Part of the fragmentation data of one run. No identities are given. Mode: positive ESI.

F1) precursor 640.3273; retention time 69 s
-----
186.0426: 0.163
196.1200: 1.000
197.1724: 0.159
214.0917: 0.450
314.2118: 0.083
315.1049: 0.069
402.9594: 0.069
427.1730: 0.435
442.9906: 0.076
527.1812: 0.522
528.2966: 0.197
549.0177: 0.078
577.8182: 0.075
586.8655: 0.070
593.3105: 0.070
593.8046: 0.076
594.4037: 0.068
603.1178: 0.082
604.0736: 0.079
606.0051: 0.068
612.2908: 0.164
622.1343: 0.076
-----

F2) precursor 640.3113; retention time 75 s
-----
196.1097: 1.000
197.0952: 0.103
214.1215: 0.265
314.1318: 0.081
336.0531: 0.083
427.2248: 0.198
428.0777: 0.081
428.2938: 0.154
478.3036: 0.077
525.1784: 0.066
527.2753: 0.367
577.0265: 0.088
577.2428: 0.073
577.8616: 0.097
602.9039: 0.078
604.9285: 0.101
612.2584: 0.096
613.1047: 0.075
616.5276: 0.086
620.9432: 0.119
622.4828: 0.068
640.3088: 0.343
-----

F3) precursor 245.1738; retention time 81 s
-----
113.9904: 0.075
120.0433: 0.606
137.1154: 0.074
140.1470: 0.088
144.0059: 0.084
157.0130: 0.152
159.0529: 0.079
160.9948: 0.161
171.9692: 0.215
173.0216: 0.120
175.2260: 0.075
186.2366: 0.425
197.1611: 0.191
199.1431: 0.173
200.0535: 0.342
201.0745: 0.233
215.1109: 0.562
217.0712: 1.000
225.0724: 0.362
226.0845: 0.183
226.2856: 0.073
227.0438: 0.247
-----

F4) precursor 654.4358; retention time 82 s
-----
196.0515: 0.648
210.0964: 1.000
214.0959: 0.240
214.9702: 0.080
228.1933: 0.091
262.2405: 0.096
333.9985: 0.081
441.2953: 0.282
527.2563: 0.091
541.2737: 0.205
542.2703: 0.100
565.8343: 0.085
604.1976: 0.081
606.9599: 0.095
608.3093: 0.105
608.7886: 0.096
616.7979: 0.105
618.9810: 0.119
626.2552: 0.252
635.2603: 0.091
636.9081: 0.084
642.8035: 0.118
-----

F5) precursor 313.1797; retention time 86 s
-----
107.1157: 0.510
133.1156: 0.255
137.1331: 0.874
143.0548: 0.331
145.0664: 0.389
172.0536: 0.287
187.1782: 0.468
219.0217: 0.416
228.0676: 0.340
233.0531: 0.320
235.1238: 0.306
251.9168: 0.387
253.1338: 0.323
254.9276: 0.251
257.2734: 0.847
267.1612: 0.344
269.0709: 0.477
269.8601: 0.253
280.3030: 0.255
293.0953: 0.568
295.1218: 0.480
296.2854: 1.000
-----

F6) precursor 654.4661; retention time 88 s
-----
196.0673: 0.639
196.2471: 0.084
210.1184: 1.000
214.1382: 0.214
228.1376: 0.080
430.0558: 0.097
499.8351: 0.076
541.4134: 0.086
542.2604: 0.088
558.0734: 0.093
575.4214: 0.104
591.7554: 0.111
591.9534: 0.074
592.4399: 0.087
617.7789: 0.075
618.8953: 0.099
622.9580: 0.097
628.0138: 0.089
628.2854: 0.095
632.9821: 0.086
635.8068: 0.080
637.9906: 0.086
-----

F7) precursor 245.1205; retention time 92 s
-----
120.0931: 0.957
133.0210: 0.065
147.0832: 0.069
160.2094: 0.099
166.0219: 0.077
167.0341: 0.152
172.8970: 0.093
187.1325: 0.121
189.1779: 0.072
197.0907: 0.193
198.2406: 0.128
199.1457: 0.126
200.0846: 0.310
201.1339: 0.469
207.0222: 0.064
215.0824: 1.000
217.1344: 0.735
225.1594: 0.400
226.1440: 0.347
227.1466: 0.094
228.1467: 0.092
228.8655: 0.258
-----

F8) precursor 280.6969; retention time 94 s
-----
152.9980: 0.101
180.0021: 1.000
181.0408: 0.056
181.9990: 0.101
245.1571: 0.053
247.9888: 0.047
252.0468: 0.043
262.1688: 0.045
263.2185: 0.059
264.0653: 0.045
-----

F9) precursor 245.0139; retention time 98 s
-----
115.0843: 0.139
120.0719: 0.667
124.8375: 0.195
161.0767: 0.200
169.9903: 0.087
171.0030: 0.134
172.1505: 0.081
173.0815: 0.442
183.0383: 0.145
186.1905: 0.810
189.1584: 0.103
201.0023: 0.383
203.0214: 0.115
209.1744: 0.556
215.1323: 0.739
217.0360: 1.000
217.1617: 0.116
225.0243: 0.256
225.2528: 0.101
225.9593: 0.088
227.1399: 0.388
228.1997: 0.233
-----

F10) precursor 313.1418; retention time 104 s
-----
133.0618: 0.423
172.1581: 0.479
181.1142: 0.518
197.1155: 0.269
202.0335: 0.316
211.1055: 0.264
236.8034: 0.275
237.1203: 0.302
238.1781: 0.269
249.0767: 0.350
253.1409: 0.264
255.2116: 0.282
261.2968: 0.330
264.9928: 0.372
267.9725: 0.470
279.1722: 0.380
282.0842: 0.370
291.1444: 0.313
292.8968: 0.300
294.0387: 0.372
294.3189: 0.291
297.0975: 1.000
-----

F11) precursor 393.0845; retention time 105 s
-----
113.0390: 0.135
148.9541: 0.582
167.0389: 0.197
226.0689: 0.135
251.1449: 0.151
267.1587: 0.387
268.1341: 1.000
269.1599: 0.384
278.0237: 0.182
279.0416: 0.249
283.2280: 0.161
313.9278: 0.233
335.0589: 0.166
369.9431: 0.385
370.8394: 0.211
371.3809: 0.391
371.7089: 0.165
372.9751: 0.191
373.9137: 0.150
375.2645: 0.266
376.2917: 0.537
377.3039: 0.167
-----

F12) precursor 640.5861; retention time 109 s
-----
186.0563: 0.081
196.0898: 1.000
197.1037: 0.064
214.0652: 0.479
338.9912: 0.067
425.3578: 0.072
427.1808: 0.269
428.2122: 0.070
503.0890: 0.067
515.0720: 0.109
527.2358: 0.362
527.4266: 0.106
528.2156: 0.110
541.0531: 0.070
550.0491: 0.070
577.7555: 0.063
603.0833: 0.119
608.3347: 0.109
612.3483: 0.199
613.3616: 0.100
615.0938: 0.067
615.5339: 0.081
-----

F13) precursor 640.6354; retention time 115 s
-----
196.1151: 1.000
214.0623: 0.401
314.1235: 0.062
315.1471: 0.070
414.1192: 0.054
427.2400: 0.185
512.2406: 0.056
527.2238: 0.193
528.2577: 0.152
554.8658: 0.075
558.5187: 0.054
575.6466: 0.064
575.9925: 0.102
577.4006: 0.057
577.9960: 0.053
578.9484: 0.080
580.3342: 0.053
603.0790: 0.085
603.5591: 0.081
612.2527: 0.177
613.3685: 0.049
619.2466: 0.054
-----

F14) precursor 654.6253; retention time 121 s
-----
196.0921: 1.000
210.0947: 0.827
211.1429: 0.126
214.1067: 0.319
215.0515: 0.171
314.3694: 0.137
338.1160: 0.127
340.3350: 0.129
380.8596: 0.156
429.2064: 0.123
441.1997: 0.264
527.2267: 0.317
541.3387: 0.681
542.3595: 0.185
558.0796: 0.169
571.0531: 0.124
591.3380: 0.134
595.7454: 0.180
608.1781: 0.139
626.3556: 0.352
636.7799: 0.143
638.2519: 0.204
-----

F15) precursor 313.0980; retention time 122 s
-----
131.0220: 0.160
161.0891: 0.219
172.1997: 0.333
177.1631: 0.189
188.9904: 0.260
199.1744: 0.167
204.9906: 0.148
214.8115: 0.168
219.1740: 0.389
241.7407: 0.143
243.0652: 0.161
251.1994: 0.174
251.9911: 0.260
253.9492: 0.434
257.1579: 0.308
267.0264: 0.143
293.1995: 0.179
294.2106: 0.180
294.9821: 0.200
295.2150: 0.284
296.3045: 1.000
297.0455: 0.290
-----

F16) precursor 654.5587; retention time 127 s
-----
196.0555: 0.867
197.1129: 0.211
210.0724: 0.878
211.1252: 0.232
214.1087: 1.000
228.0378: 0.200
282.1156: 0.172
427.3459: 0.235
441.1606: 0.209
442.1711: 0.249
505.1468: 0.187
527.2931: 0.319
541.3835: 0.258
588.8854: 0.186
590.9006: 0.354
616.9724: 0.174
621.0255: 0.180
626.3339: 0.447
627.2919: 0.213
635.6788: 0.282
636.9906: 0.264
640.3610: 0.246
-----

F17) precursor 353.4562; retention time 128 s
-----
165.0211: 0.600
165.9791: 0.062
166.8030: 0.083
214.9535: 1.000
215.7863: 0.076
216.0485: 0.076
217.0054: 0.390
266.8968: 0.078
284.9932: 0.968
285.9701: 0.291
287.0155: 0.172
307.1008: 0.066
307.8864: 0.074
316.9291: 0.065
320.8493: 0.062
321.0790: 0.102
321.9671: 0.070
334.0929: 0.640
335.0477: 0.141
335.3069: 0.096
336.0557: 0.130
337.1187: 0.182
-----

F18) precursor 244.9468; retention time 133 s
-----
120.0554: 1.000
130.9482: 0.163
144.0804: 0.269
145.8967: 0.066
149.1150: 0.068
162.0842: 0.088
179.1159: 0.067
186.1380: 0.421
189.0429: 0.118
197.2124: 0.086
198.9631: 0.096
200.0842: 0.094
201.1291: 0.230
209.0874: 0.254
215.1041: 0.616
216.0860: 0.272
217.1531: 0.675
225.0216: 0.439
226.1726: 0.083
227.0526: 0.170
235.2090: 0.071
243.1467: 0.061
-----

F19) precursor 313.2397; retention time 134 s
-----
109.1412: 0.313
111.1088: 0.374
123.0760: 0.259
125.0300: 0.188
129.9904: 0.287
135.1436: 0.171
151.0533: 0.265
187.1764: 0.234
209.1729: 0.242
229.1454: 0.281
238.0536: 0.178
243.0534: 0.173
253.1394: 0.236
257.1897: 0.245
259.0560: 0.235
279.1034: 0.154
293.2061: 0.216
293.8875: 0.153
295.1927: 0.282
296.3258: 1.000
304.0215: 0.158
305.3637: 0.205
-----

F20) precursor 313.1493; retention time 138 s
-----
109.1326: 0.720
147.1139: 0.289
149.0380: 0.361
153.0557: 0.213
172.1781: 0.217
185.1157: 0.380
191.0229: 0.410
204.9281: 0.214
219.1236: 0.227
237.2320: 0.334
241.0765: 0.205
253.0222: 0.251
255.2133: 0.228
256.1792: 0.415
257.2647: 0.353
269.1692: 0.279
276.0060: 0.294
290.0221: 0.265
293.9870: 1.000
295.1954: 0.548
296.0257: 0.517
296.3215: 0.981
-----

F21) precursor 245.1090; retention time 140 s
-----
120.0228: 0.585
148.9590: 0.115
149.1525: 0.129
164.2095: 0.078
170.9283: 0.073
171.9594: 0.119
173.1044: 0.168
186.0889: 0.341
187.2039: 0.192
196.9779: 0.446
198.9610: 0.082
199.2054: 0.083
199.8350: 0.086
209.0528: 0.059
215.1271: 0.741
217.0738: 1.000
221.8973: 0.321
225.1109: 0.576
225.9726: 0.175
226.8021: 0.056
227.1238: 0.074
228.2712: 0.079
-----

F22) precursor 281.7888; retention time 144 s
-----
148.0193: 0.071
153.0620: 0.110
154.1004: 0.045
163.1557: 0.057
177.1436: 0.048
180.0140: 1.000
181.0133: 0.208
182.0169: 0.135
191.0790: 0.057
202.9917: 0.047
245.2253: 0.056
247.1989: 0.258
262.9959: 0.056
263.2540: 0.063
265.2219: 0.147
-----

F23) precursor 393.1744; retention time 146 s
-----
149.0502: 0.540
199.1591: 0.188
251.1355: 0.363
251.9591: 0.177
260.2147: 0.229
266.0433: 0.222
267.1095: 0.401
268.1035: 1.000
269.0795: 0.487
309.1959: 0.222
335.2092: 0.169
347.1564: 0.196
352.1841: 0.237
370.1703: 0.191
370.4291: 0.213
371.1752: 0.439
371.9092: 0.306
372.3595: 0.172
373.7860: 0.185
375.3073: 0.360
376.2451: 0.672
377.1119: 0.442
-----

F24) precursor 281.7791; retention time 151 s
-----
135.1391: 0.042
149.0947: 0.059
153.0692: 0.077
163.0430: 0.050
180.0241: 1.000
181.0492: 0.170
182.0213: 0.086
230.0239: 0.044
245.1246: 0.055
247.1861: 0.341
248.0987: 0.069
263.1590: 0.130
265.1863: 0.165
-----

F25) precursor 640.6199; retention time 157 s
-----
186.0161: 0.149
196.0903: 1.000
197.0703: 0.156
214.1079: 0.481
235.0531: 0.084
314.2512: 0.164
380.7718: 0.069
427.1907: 0.191
427.3813: 0.087
428.1729: 0.073
527.1658: 0.231
527.3746: 0.091
528.2880: 0.177
531.9924: 0.115
554.8282: 0.074
557.8969: 0.091
603.7869: 0.098
604.9043: 0.099
612.3269: 0.132
621.8531: 0.230
622.6164: 0.141
624.3362: 0.078
-----

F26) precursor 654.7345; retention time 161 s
-----
196.1489: 1.000
210.1231: 0.865
211.1373: 0.238
213.8063: 0.164
214.0927: 0.349
228.0997: 0.290
396.7752: 0.142
423.4279: 0.141
441.2235: 0.362
517.3655: 0.197
527.2010: 0.227
541.2742: 0.493
561.7656: 0.158
580.0297: 0.191
590.9647: 0.164
592.9294: 0.221
593.1730: 0.176
606.9358: 0.172
618.9079: 0.133
626.2488: 0.188
636.9911: 0.177
638.0256: 0.203
-----

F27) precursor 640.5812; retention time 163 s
-----
196.0956: 1.000
214.0589: 0.419
214.2077: 0.143
215.0650: 0.103
314.0958: 0.089
332.0799: 0.135
379.7119: 0.085
427.2366: 0.133
428.1681: 0.080
527.1780: 0.329
527.3792: 0.083
575.8287: 0.172
576.1069: 0.093
577.3295: 0.170
581.8043: 0.104
593.9279: 0.099
594.4952: 0.089
595.8409: 0.087
612.0776: 0.199
622.8262: 0.102
625.4023: 0.087
630.4279: 0.096
-----

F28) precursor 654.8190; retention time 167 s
-----
196.0742: 1.000
210.1274: 0.649
214.1217: 0.626
229.0665: 0.184
396.8686: 0.212
441.1658: 0.124
527.2162: 0.239
528.2053: 0.126
541.3027: 0.595
542.4504: 0.143
557.8667: 0.142
564.8969: 0.135
571.7927: 0.123
591.1984: 0.165
591.9629: 0.230
592.7877: 0.201
617.9051: 0.181
626.2953: 0.237
627.4368: 0.143
636.1107: 0.128
636.4493: 0.144
636.9308: 0.152
-----

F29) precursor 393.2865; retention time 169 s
-----
134.0843: 0.126
148.9719: 0.182
195.0450: 0.184
236.0305: 0.135
251.1246: 0.293
267.1317: 0.230
268.1444: 1.000
269.1766: 0.425
309.1304: 0.124
332.0579: 0.197
335.2851: 0.138
342.6781: 0.180
346.1165: 0.142
369.6593: 0.144
370.0856: 0.191
370.3914: 0.201
370.9025: 0.281
371.7937: 0.167
372.4060: 0.131
375.0168: 0.170
376.1826: 0.477
377.3243: 0.373
-----

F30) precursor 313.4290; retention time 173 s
-----
107.0531: 0.393
115.9283: 0.853
146.0552: 0.309
188.0565: 0.245
238.7493: 0.292
239.1850: 0.288
245.9281: 0.419
250.9596: 0.341
251.1540: 0.331
257.1912: 0.387
258.2114: 0.477
266.0253: 0.255
269.8033: 0.244
293.9782: 1.000
294.1696: 0.264
295.0051: 0.522
295.1947: 0.283
295.9288: 0.282
296.3431: 0.843
297.1719: 0.802
300.9605: 0.251
308.8356: 0.259
-----

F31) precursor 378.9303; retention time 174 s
-----
150.9906: 0.211
157.0958: 0.599
159.0900: 0.627
171.1096: 0.472
186.2106: 0.214
195.0663: 0.347
197.0310: 0.212
250.0626: 0.210
251.0936: 0.637
252.1227: 0.466
253.1500: 1.000
265.2050: 0.237
269.1283: 0.272
293.1954: 0.276
309.2655: 0.245
310.2096: 0.293
334.1020: 0.279
342.8380: 0.313
343.2109: 0.270
357.7957: 0.315
361.0756: 0.796
363.1924: 0.230
-----

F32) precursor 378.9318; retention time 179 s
-----
137.1622: 0.361
156.9968: 0.644
159.0055: 0.521
171.0774: 1.000
183.0736: 0.455
195.0999: 0.604
197.0490: 0.459
199.0286: 0.363
228.0373: 0.315
251.1714: 0.816
252.1979: 0.542
253.1847: 0.440
293.0828: 0.508
295.3007: 0.302
305.0581: 0.289
334.1437: 0.363
355.0197: 0.454
358.1064: 0.646
359.8042: 0.399
360.0739: 0.496
361.1867: 0.474
362.2253: 0.463
-----

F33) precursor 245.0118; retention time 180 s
-----
102.0559: 0.124
115.9285: 0.071
120.0782: 1.000
133.0845: 0.075
160.9741: 0.107
169.0570: 0.076
173.0689: 0.108
183.0795: 0.247
186.1172: 0.340
189.1673: 0.138
199.8969: 0.074
201.1706: 0.100
213.0451: 0.071
215.0612: 0.472
217.0576: 0.248
217.2250: 0.188
218.1201: 0.087
225.1451: 0.227
226.1457: 0.192
227.0438: 0.347
228.9337: 0.208
243.0329: 0.172
-----

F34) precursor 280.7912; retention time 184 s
-----
152.9976: 0.246
179.1581: 0.047
180.0186: 1.000
181.0059: 0.259
182.0356: 0.144
201.9945: 0.044
220.0782: 0.084
221.2734: 0.041
245.1901: 0.109
249.0428: 0.077
261.2378: 0.050
263.1220: 0.096
-----

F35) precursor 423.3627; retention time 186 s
-----
187.8655: 0.257
197.1156: 0.342
251.1420: 0.360
258.1780: 0.526
295.0530: 0.386
319.0868: 0.302
350.3084: 0.386
365.2425: 0.318
379.2039: 0.535
379.9879: 0.252
390.9912: 1.000
398.9607: 0.363
400.0220: 0.322
400.6721: 0.461
402.9226: 0.338
403.9911: 0.477
404.3079: 0.269
404.8479: 0.424
405.0928: 0.369
405.9594: 0.248
407.1510: 0.252
416.2105: 0.370
-----

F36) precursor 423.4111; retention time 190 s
-----
219.1471: 0.626
231.9594: 0.301
260.8971: 0.400
313.1256: 0.299
341.0217: 0.306
348.9908: 0.429
362.1320: 0.722
363.9147: 0.539
365.7730: 0.341
377.9959: 0.369
379.1510: 1.000
381.1306: 0.324
384.0538: 0.426
391.2610: 0.305
392.3677: 0.295
405.1216: 0.611
405.2778: 0.317
405.8457: 0.538
406.2431: 0.427
407.0300: 0.503
407.2713: 0.736
421.1158: 0.466
-----

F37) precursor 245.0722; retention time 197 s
-----
120.0301: 1.000
127.1448: 0.174
135.0191: 0.134
149.0528: 0.130
172.9281: 0.090
180.9281: 0.086
186.0844: 0.161
188.9894: 0.099
195.0528: 0.176
197.0846: 0.085
199.0953: 0.147
201.0983: 0.090
209.0762: 0.078
215.0110: 0.339
215.9946: 0.096
217.0711: 0.237
221.9903: 0.094
223.9597: 0.088
225.0382: 0.195
225.2101: 0.064
227.1045: 0.212
227.9559: 0.120
-----

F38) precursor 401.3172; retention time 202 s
-----
133.0395: 1.000
145.0666: 0.484
147.1250: 0.128
151.0680: 0.136
177.0756: 0.498
188.8039: 0.172
189.0359: 0.408
195.0861: 0.295
207.0180: 0.271
215.1636: 0.149
220.9864: 0.095
238.9914: 0.196
239.1892: 0.099
251.0518: 0.334
295.1168: 0.413
313.1736: 0.450
314.1331: 0.131
328.7720: 0.112
357.1836: 0.707
358.0605: 0.190
383.2135: 0.359
395.8657: 0.098
-----

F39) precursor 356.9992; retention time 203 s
-----
133.0765: 1.000
145.0253: 0.805
163.0954: 0.314
165.0576: 0.183
177.0116: 0.334
188.9972: 0.139
195.0715: 0.158
208.2175: 0.131
216.9938: 0.238
250.9550: 0.140
251.1507: 0.158
269.1471: 0.182
287.0552: 0.256
295.0575: 0.258
309.2490: 0.132
313.0074: 0.471
313.2666: 0.156
337.1987: 0.133
337.7868: 0.152
338.9025: 0.133
339.1503: 0.552
341.1345: 0.163
-----

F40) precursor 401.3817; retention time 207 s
-----
133.0634: 1.000
134.1497: 0.124
145.0707: 0.430
145.9818: 0.085
147.0528: 0.112
151.0641: 0.104
163.0119: 0.196
177.0701: 0.326
189.0281: 0.400
195.0412: 0.256
207.0386: 0.587
215.0138: 0.183
239.1113: 0.181
251.1142: 0.407
295.1009: 0.310
296.1055: 0.101
313.1035: 0.556
314.1504: 0.153
339.1333: 0.201
357.1741: 0.484
383.1949: 0.118
384.1099: 0.100
-----

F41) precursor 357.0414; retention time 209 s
-----
133.0841: 1.000
134.0724: 0.137
145.0367: 0.653
163.0749: 0.167
164.9634: 0.099
166.0372: 0.094
177.0365: 0.193
189.0456: 0.391
195.0658: 0.292
207.0498: 0.331
216.9253: 0.438
251.0335: 0.432
269.0800: 0.362
286.9959: 0.225
292.9494: 0.102
295.1250: 0.232
312.9682: 0.126
314.1155: 0.106
336.9000: 0.134
337.1084: 0.113
338.1536: 0.084
339.1233: 0.187
-----

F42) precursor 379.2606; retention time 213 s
-----
109.1020: 0.306
128.0192: 0.381
157.0255: 0.378
157.2007: 0.353
195.0719: 1.000
197.1466: 0.445
211.1183: 0.466
236.0377: 0.313
251.1099: 0.591
252.1728: 0.908
253.0928: 0.809
253.8983: 0.365
293.2108: 0.928
295.0691: 0.349
308.8976: 0.360
309.2617: 0.457
332.0026: 0.461
333.0474: 0.442
334.0983: 0.738
336.2935: 0.309
339.0223: 0.382
361.1474: 0.627
-----

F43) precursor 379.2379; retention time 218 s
-----
157.1437: 0.311
159.1244: 0.315
173.0312: 0.272
185.0264: 0.257
195.0209: 0.316
197.0923: 0.303
251.1601: 0.487
252.1640: 0.837
253.1761: 0.583
293.1852: 0.983
295.3468: 0.310
306.1206: 0.244
309.2307: 0.600
323.2033: 0.342
334.1481: 0.532
335.1282: 0.218
359.9910: 0.284
361.1520: 1.000
362.1212: 0.249
367.9594: 0.226
373.9593: 0.278
377.0753: 0.275
-----

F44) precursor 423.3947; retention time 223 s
-----
163.0845: 0.134
175.0844: 0.142
180.0215: 0.105
199.9899: 0.071
227.2407: 0.088
259.0538: 0.084
307.9281: 0.083
309.9603: 0.118
313.2092: 0.082
317.0021: 0.191
326.6830: 0.147
334.3035: 0.201
336.1154: 0.090
361.0682: 0.254
363.1473: 0.090
377.0141: 0.193
379.1498: 1.000
380.2408: 0.069
388.9284: 0.066
398.2406: 0.089
404.2405: 0.085
405.0570: 0.111
-----

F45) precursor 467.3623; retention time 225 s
-----
313.0549: 0.240
334.1392: 0.491
336.0355: 0.183
339.9908: 0.306
361.1856: 0.325
379.1483: 0.260
388.4280: 0.280
405.0826: 0.178
419.1483: 0.199
421.0352: 0.234
421.8559: 0.220
423.1491: 1.000
435.5277: 0.177
446.9847: 0.388
448.1989: 0.856
449.1628: 0.821
450.0458: 0.486
451.3688: 0.235
453.6785: 0.191
458.0222: 0.353
463.5008: 0.234
465.2692: 0.204
-----

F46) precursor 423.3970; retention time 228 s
-----
178.9785: 0.099
199.0417: 0.403
224.9595: 0.100
229.0527: 0.236
252.0781: 0.121
273.2055: 0.232
280.1161: 0.135
295.0222: 0.108
317.0368: 0.101
332.1783: 0.148
337.0844: 0.160
349.8970: 0.104
351.0898: 0.129
362.9954: 0.217
365.3029: 0.103
379.1840: 1.000
380.1780: 0.245
393.2408: 0.114
401.4279: 0.125
401.8660: 0.094
404.1863: 0.179
405.1942: 0.152
-----

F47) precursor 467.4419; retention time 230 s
-----
247.0221: 0.076
250.9882: 0.072
301.1806: 0.108
334.0743: 0.134
335.1421: 0.112
361.0613: 0.102
380.0818: 0.168
405.2020: 0.082
421.0998: 0.078
423.1271: 0.991
424.2348: 0.215
425.6785: 0.065
432.1019: 0.127
445.1299: 0.215
445.3079: 0.135
446.2058: 0.354
447.2421: 1.000
447.9364: 0.070
448.1719: 0.319
448.3418: 0.230
449.1562: 0.120
451.3178: 0.174
-----

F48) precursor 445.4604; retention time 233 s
-----
133.0966: 1.000
145.0907: 0.652
163.0518: 0.132
171.0195: 0.171
177.0662: 0.710
189.0436: 0.481
195.0297: 0.266
207.0559: 0.308
215.0457: 0.365
221.0788: 0.142
233.0705: 0.114
239.0679: 0.235
251.0920: 0.510
295.1098: 0.471
339.1071: 0.475
357.1679: 0.759
358.1601: 0.100
401.1837: 0.888
402.1992: 0.162
427.2115: 0.184
428.1260: 0.111
429.0179: 0.129
-----

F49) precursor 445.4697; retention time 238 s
-----
133.0677: 1.000
145.0437: 0.666
171.1073: 0.146
177.0495: 0.642
188.8629: 0.143
189.0976: 0.245
195.0864: 0.245
207.0610: 0.191
215.1771: 0.207
233.0675: 0.160
239.1031: 0.278
240.1133: 0.103
251.0797: 0.606
269.1287: 0.129
283.0883: 0.226
295.0522: 0.483
296.0372: 0.140
339.1692: 0.339
357.1619: 0.656
358.1212: 0.132
401.1910: 0.965
427.2443: 0.212
-----

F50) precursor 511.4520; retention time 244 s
-----
171.0832: 0.125
198.8970: 0.092
273.1923: 0.075
287.0842: 0.081
291.2718: 0.088
345.1157: 0.058
348.0236: 0.076
377.1783: 0.057
379.1436: 0.177
389.0847: 0.079
405.1478: 0.129
423.1262: 0.248
424.2530: 0.085
434.8973: 0.056
449.1751: 0.251
454.1465: 0.066
455.7749: 0.057
467.1691: 1.000
468.1277: 0.144
469.1641: 0.075
492.2653: 0.403
493.2544: 0.200
-----

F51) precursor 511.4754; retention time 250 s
-----
213.0196: 0.055
217.2720: 0.102
258.9910: 0.162
317.1782: 0.132
327.8339: 0.052
333.1780: 0.130
379.3972: 0.236
404.9590: 0.065
405.2094: 0.058
411.9909: 0.134
421.1792: 0.113
423.1466: 0.445
423.3730: 0.061
449.2091: 0.158
450.1153: 0.079
467.1592: 1.000
467.3533: 0.564
468.1652: 0.399
469.2093: 0.115
482.5534: 0.101
493.2304: 0.577
494.2713: 0.049
-----

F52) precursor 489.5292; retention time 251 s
-----
145.0536: 0.269
177.0754: 1.000
189.0495: 0.515
195.0746: 0.333
207.0389: 0.152
215.0894: 0.688
221.0302: 0.167
239.0676: 0.501
251.1319: 0.340
259.0676: 0.134
265.0060: 0.126
283.1196: 0.449
295.1256: 0.688
313.2082: 0.117
327.1773: 0.168
339.1315: 0.215
357.1222: 0.171
383.1373: 0.363
401.2228: 0.782
427.1776: 0.185
445.1425: 0.949
471.1779: 0.262
-----

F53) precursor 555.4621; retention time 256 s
-----
226.8970: 0.279
259.1048: 0.369
260.9602: 0.193
288.2407: 0.264
331.1786: 0.188
361.2063: 0.218
362.2418: 0.375
405.0686: 0.327
421.2093: 0.372
423.1783: 0.426
424.2225: 0.248
449.2655: 0.484
450.1778: 0.195
467.1607: 0.258
467.3575: 0.281
469.2412: 0.257
510.9365: 0.194
511.2935: 1.000
512.0308: 0.301
512.2649: 0.187
519.0845: 0.598
537.2240: 0.539
-----

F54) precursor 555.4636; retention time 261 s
-----
213.1459: 0.077
243.1158: 0.046
289.0843: 0.058
293.0841: 0.161
362.2092: 0.059
393.0532: 0.068
423.3293: 0.206
424.0531: 0.070
437.1785: 0.068
467.2327: 0.256
468.2404: 0.077
483.2134: 0.085
493.2451: 0.055
494.2097: 0.107
511.2248: 1.000
511.9920: 0.167
512.2900: 0.240
525.8033: 0.069
535.5336: 0.089
537.1233: 0.196
539.2083: 0.052
-----

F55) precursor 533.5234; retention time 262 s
-----
171.0221: 0.244
177.0730: 0.569
189.0817: 0.224
195.1202: 0.302
215.0617: 0.271
221.0130: 0.311
239.0665: 0.454
251.1390: 0.261
265.0813: 0.343
283.1639: 0.512
295.1606: 0.435
296.0405: 0.222
327.1727: 0.230
383.1110: 0.222
401.1299: 0.238
427.1707: 0.224
445.1179: 0.697
445.2855: 0.243
446.3375: 0.198
489.2683: 1.000
490.1526: 0.300
515.2780: 0.313
-----

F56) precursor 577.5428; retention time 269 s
-----
177.1091: 1.000
188.9572: 0.268
215.0581: 0.608
221.0525: 0.376
239.1547: 0.255
251.0700: 0.252
259.0428: 0.243
283.0964: 0.740
295.0738: 0.380
327.1888: 0.469
339.1362: 0.670
366.0577: 0.213
371.1852: 0.265
383.1951: 0.286
427.1727: 0.271
445.1966: 0.435
471.2033: 0.368
489.1776: 0.961
489.3316: 0.274
515.1909: 0.217
533.2857: 0.952
559.3019: 0.626
-----

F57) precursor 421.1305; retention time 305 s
-----
133.1092: 0.427
170.0921: 0.447
176.8069: 0.199
177.0548: 0.500
183.0733: 0.210
192.0766: 0.387
195.0667: 0.213
206.0533: 0.187
214.0301: 0.168
215.1161: 0.323
236.1064: 0.849
258.0527: 0.528
268.0736: 0.191
280.1478: 0.206
327.0140: 0.183
339.1467: 0.214
355.1577: 0.312
371.2657: 0.248
383.2326: 0.589
399.2068: 0.489
410.2173: 0.178
410.6610: 1.000
-----

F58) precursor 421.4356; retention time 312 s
-----
133.0281: 1.000
176.9671: 0.651
192.0621: 0.220
195.0880: 0.233
214.0744: 0.407
236.0573: 0.587
239.1551: 0.568
258.1373: 0.477
280.0932: 0.296
283.0970: 0.219
302.3729: 0.223
327.1490: 0.292
328.2938: 0.257
340.1734: 0.238
364.9411: 0.328
371.2277: 0.568
377.1675: 0.532
399.7411: 0.249
402.2400: 0.291
402.9583: 0.346
403.2715: 0.453
411.1199: 0.242
-----

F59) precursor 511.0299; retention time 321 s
-----
177.1000: 0.929
192.0437: 0.538
195.1045: 0.425
236.0277: 0.323
239.1158: 0.340
282.9635: 0.402
311.3720: 0.313
327.1498: 0.406
371.2141: 0.590
397.1607: 0.309
415.1094: 0.437
449.9917: 0.285
459.2001: 0.760
465.1796: 0.500
467.1621: 0.880
471.2825: 0.397
476.1392: 0.339
487.6952: 0.715
491.2400: 0.420
492.1331: 1.000
493.1288: 0.407
503.2441: 0.397
-----

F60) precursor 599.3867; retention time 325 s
-----
232.9916: 0.391
257.2202: 0.281
287.0445: 0.331
305.0845: 0.271
373.2343: 0.473
405.0789: 0.282
449.2342: 0.303
450.1960: 0.407
493.2073: 0.314
499.9926: 0.344
507.4906: 0.348
513.2319: 0.304
520.4927: 0.367
543.6157: 0.333
543.9103: 0.338
555.1570: 1.000
556.1998: 0.765
557.0752: 0.326
567.0352: 0.424
579.2623: 0.435
579.8582: 0.355
580.2305: 0.405
-----

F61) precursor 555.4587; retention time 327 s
-----
280.1156: 0.244
379.1334: 0.332
423.1726: 0.239
462.1475: 0.159
467.0802: 0.176
468.2169: 0.169
493.1326: 0.522
493.7796: 0.221
509.2235: 0.216
511.1916: 1.000
512.2333: 0.405
514.8620: 0.212
519.1136: 0.190
523.1210: 0.176
531.1473: 0.169
531.6208: 0.178
535.8723: 0.301
536.1469: 0.288
536.8829: 0.216
537.3311: 0.247
538.1033: 0.173
553.2698: 0.174
-----

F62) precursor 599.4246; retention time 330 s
-----
423.1646: 0.323
428.1471: 0.181
449.1589: 0.157
467.1402: 0.142
468.7719: 0.167
481.8244: 0.135
511.0250: 0.162
534.7926: 0.229
537.2469: 0.252
537.9713: 0.347
539.9014: 0.167
542.3344: 0.128
546.1472: 0.165
555.1875: 1.000
556.2808: 0.477
559.0878: 0.180
568.2407: 0.143
576.9284: 0.165
580.0148: 0.155
580.9301: 0.205
585.2371: 0.138
592.5540: 0.149
-----

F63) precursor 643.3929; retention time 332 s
-----
196.1290: 0.174
214.1090: 0.164
486.0148: 0.235
487.9814: 0.197
489.1616: 0.173
493.1783: 0.209
511.1911: 0.344
528.2675: 0.147
537.2111: 0.288
546.4177: 0.145
555.2051: 0.157
556.2740: 0.169
580.0319: 0.224
580.9677: 0.201
586.1155: 0.141
599.2290: 0.790
600.2403: 0.170
601.2881: 0.175
623.1185: 0.935
624.0677: 1.000
624.2695: 0.515
625.1472: 0.481
-----

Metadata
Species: Fungi
Instrument: amaZon X
Preparation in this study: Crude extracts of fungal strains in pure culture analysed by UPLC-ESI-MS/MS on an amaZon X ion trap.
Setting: root endosphere isolate
Method: UPLC-ESI-MS/MS, amaZon X
Material: crude extract of pure fungal culture
Title: Metabolomics-based chemotaxonomy of root endophytic fungi - UPLC-ESI-MS/MS dataset
Repository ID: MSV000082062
